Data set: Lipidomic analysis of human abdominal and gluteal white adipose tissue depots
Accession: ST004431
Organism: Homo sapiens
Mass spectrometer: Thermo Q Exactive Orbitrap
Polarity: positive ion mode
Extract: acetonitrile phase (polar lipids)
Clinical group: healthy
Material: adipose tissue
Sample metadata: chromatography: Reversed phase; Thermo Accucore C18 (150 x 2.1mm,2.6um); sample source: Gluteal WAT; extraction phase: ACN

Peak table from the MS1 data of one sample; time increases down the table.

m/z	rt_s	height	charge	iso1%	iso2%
880.5062	693	3.4e5	1	61	-
706.5742	693	3.1e5	-	-	-
798.0907	693	3.0e5	-	-	-
365.2778	693	2.5e5	-	-	-
550.6299	693	2.2e5	-	-	-
688.5273	693	2.2e5	1	54	-
948.4923	693	1.8e5	-	-	-
352.2467	696	1.4e5	-	-	-
906.5533	696	1.3e5	-	-	-
571.4612	696	9.6e4	-	-	-
531.4094	696	8.8e4	-	-	-
686.5592	698	1.7e5	-	-	-
615.9573	698	8.3e4	-	-	-
773.5462	698	8.0e4	-	-	-
663.4961	701	2.9e5	-	-	-
658.5420	701	2.8e5	1	49	-
774.5460	704	3.8e5	1	50	-
745.6244	704	2.6e5	-	-	-
796.5262	704	1.9e5	-	-	-
312.2536	704	8.1e4	-	-	-
490.4266	704	7.9e4	-	-	-
640.8953	704	7.4e4	-	-	-
802.6209	706	1.1e5	-	-	-
417.3020	706	1.1e5	-	-	-
527.4054	706	8.7e4	-	-	-
844.6076	709	3.4e5	1	61	-
856.5073	709	2.8e5	-	-	-
772.5430	709	1.7e5	-	-	-
924.4938	709	1.6e5	-	-	-
820.5257	709	1.4e5	-	-	-
923.6960	709	9.3e4	-	-	-
483.6471	709	8.3e4	-	-	-
385.2106	712	1.4e5	-	-	-
330.2644	712	7.8e4	-	-	-
257.1000	712	6.1e4	-	-	-
834.5604	714	3.7e5	1	58	-
575.4927	714	3.4e5	1	39	-
822.6371	714	2.7e5	-	-	-
797.6557	714	1.8e5	-	-	-
902.5490	714	1.3e5	-	-	-
505.8653	714	9.2e4	-	-	-
426.8428	714	8.5e4	-	-	-
497.4257	714	7.5e4	-	-	-
308.2800	714	6.8e4	-	-	-
744.5214	717	2.3e5	-	-	-
424.8981	717	9.7e4	-	-	-
651.8676	717	8.1e4	-	-	-
279.1806	717	7.8e4	-	-	-
306.8523	717	6.4e4	-	-	-
824.6179	720	3.0e5	1	51	-
270.2798	720	1.1e5	-	-	-
253.1803	720	9.3e4	-	-	-
692.8357	720	9.3e4	-	-	-
417.3466	720	8.8e4	-	-	-
424.2039	720	7.2e4	-	-	-
733.6235	722	5.3e5	1	44	-
389.2550	722	8.5e4	-	-	-
411.1733	722	6.7e4	-	-	-
400.1822	725	8.8e4	-	-	-
637.9706	725	7.0e4	-	-	-
751.5457	728	3.7e5	-	-	-
772.5214	728	2.8e5	-	-	-
1146.3296	728	2.8e5	1	112	103
792.5539	728	2.0e5	-	-	-
675.5192	728	1.8e5	-	-	-
670.5642	728	1.6e5	-	-	-
840.5738	728	1.6e5	-	-	-
255.1596	728	8.3e4	-	-	-
457.2732	728	6.4e4	-	-	-
665.5131	730	1.4e5	-	-	-
660.5579	730	1.3e5	-	-	-
593.9450	730	7.4e4	-	-	-
285.2430	730	6.9e4	-	-	-
864.5112	733	5.0e5	1	46	-
584.5264	733	4.1e5	1	40	-
744.1719	733	3.3e5	1	66	54
932.4986	733	2.5e5	-	-	-
537.3574	733	1.3e5	-	-	-
860.5744	733	1.3e5	-	-	-
696.5800	733	1.1e5	-	-	-
836.5768	733	1.1e5	-	-	-
311.2576	733	8.1e4	-	-	-
490.4268	733	6.3e4	-	-	-
563.4659	736	4.5e5	-	-	-
771.6367	736	4.2e5	-	-	-
814.4961	736	2.5e5	-	-	-
800.5605	736	2.2e5	-	-	-
881.5019	736	1.5e5	-	-	-
823.6395	736	1.5e5	-	-	-
682.3653	736	1.2e5	-	-	-
696.6520	736	9.9e4	-	-	-
476.3301	736	9.6e4	-	-	-
375.3224	736	7.4e4	-	-	-
505.3910	736	7.2e4	-	-	-
300.2175	736	6.5e4	-	-	-
966.6969	738	1.2e5	-	-	-
684.5786	738	9.6e4	-	-	-
414.1838	738	8.9e4	-	-	-
261.0930	738	6.9e4	-	-	-
676.5250	741	1.3e5	-	-	-
641.5131	743	5.2e5	1	42	-
732.5914	743	2.7e5	1	56	-
700.5755	743	1.1e5	-	-	-
372.1368	743	1.0e5	-	-	-
526.3622	743	9.3e4	-	-	-
483.3427	743	8.0e4	-	-	-
358.2017	746	2.4e5	1	34	-
796.5860	749	4.1e5	1	50	-
626.5374	749	2.7e5	1	48	-
816.6413	749	2.4e5	-	-	-
574.5416	749	1.5e5	-	-	-
621.4513	749	1.2e5	-	-	-
521.6584	749	6.6e4	-	-	-
263.2374	749	6.4e4	-	-	-
600.5212	752	4.7e5	1	41	-
605.4768	752	4.6e5	1	38	-
840.5114	752	2.8e5	1	48	-
631.4926	752	2.5e5	1	36	-
908.4996	752	1.5e5	-	-	-
464.3750	752	1.1e5	-	-	-
808.6412	752	9.5e4	-	-	-
372.0668	752	6.8e4	-	-	-
270.2147	752	6.7e4	-	-	-
340.3943	752	5.7e4	-	-	-
939.7645	754	3.9e5	1	65	-
437.3468	754	3.6e5	-	-	-
430.2443	754	1.8e5	-	-	-
934.8096	754	1.8e5	-	-	-
824.6543	754	6.5e4	-	-	-
615.9585	754	6.3e4	-	-	-
360.1511	754	5.7e4	-	-	-
901.6372	757	1.2e5	-	-	-
738.5428	757	1.2e5	-	-	-
784.6238	757	1.0e5	-	-	-
640.3935	757	8.7e4	-	-	-
378.9010	757	6.1e4	-	-	-
968.7113	760	5.4e5	1	59	-
913.7475	760	2.2e5	-	-	-
918.6895	760	1.6e5	-	-	-
324.2176	760	1.1e5	-	-	-
840.6439	760	1.0e5	-	-	-
409.2722	760	7.4e4	-	-	-
299.2223	760	7.0e4	-	-	-
772.5869	763	1.9e5	1	55	-
551.5518	763	1.9e5	-	-	-
946.5747	763	1.7e5	-	-	-
826.5731	763	1.6e5	-	-	-
895.5769	763	1.3e5	-	-	-
522.3856	763	1.3e5	-	-	-
868.5568	763	1.2e5	-	-	-
728.5180	765	2.4e5	-	-	-
788.7150	765	1.2e5	-	-	-
637.9711	765	6.9e4	-	-	-
470.3332	765	6.8e4	-	-	-
408.2309	768	1.1e5	-	-	-
365.1063	771	3.1e5	-	-	-
776.5567	771	2.9e5	1	48	-
689.5344	771	1.4e5	-	-	-
798.5383	771	1.3e5	-	-	-
712.6104	771	8.6e4	-	-	-
374.0639	771	6.3e4	-	-	-
341.2330	771	5.9e4	-	-	-
922.2916	774	4.5e5	1	88	84
807.5657	774	2.6e5	-	-	-
764.6419	774	8.2e4	-	-	-
837.6215	774	6.9e4	-	-	-
944.7073	776	2.8e5	1	55	-
849.6081	776	2.0e5	-	-	-
631.5762	776	1.4e5	-	-	-
609.5941	776	1.4e5	-	-	-
781.9837	776	6.4e4	-	-	-
306.2432	776	6.4e4	-	-	-
257.1000	776	6.0e4	-	-	-
790.5341	779	5.6e5	1	46	-
717.5645	779	3.3e5	-	-	-
858.5218	779	2.1e5	-	-	-
637.4695	779	1.1e5	-	-	-
803.6364	779	6.2e4	-	-	-
875.6247	782	1.6e5	1	56	-
720.5541	784	8.2e4	-	-	-
714.5895	787	1.9e5	-	-	-
619.4925	787	1.5e5	-	-	-
614.5365	787	1.4e5	-	-	-
488.3596	787	6.8e4	-	-	-
425.3667	787	6.6e4	-	-	-
459.3033	787	6.2e4	-	-	-
453.8626	787	5.9e4	-	-	-
340.3942	787	5.3e4	-	-	-
475.4160	790	4.3e5	1	34	-
776.6176	790	2.0e5	1	48	-
419.3529	790	1.5e5	-	-	-
531.4785	790	1.4e5	-	-	-
802.5742	790	1.3e5	-	-	-
505.3911	790	7.0e4	-	-	-
490.4270	790	4.9e4	-	-	-
772.5451	793	1.6e5	-	-	-
831.6973	795	2.7e5	1	54	-
342.8695	795	6.1e4	-	-	-
295.2124	795	5.6e4	-	-	-
825.6892	798	1.7e5	1	52	-
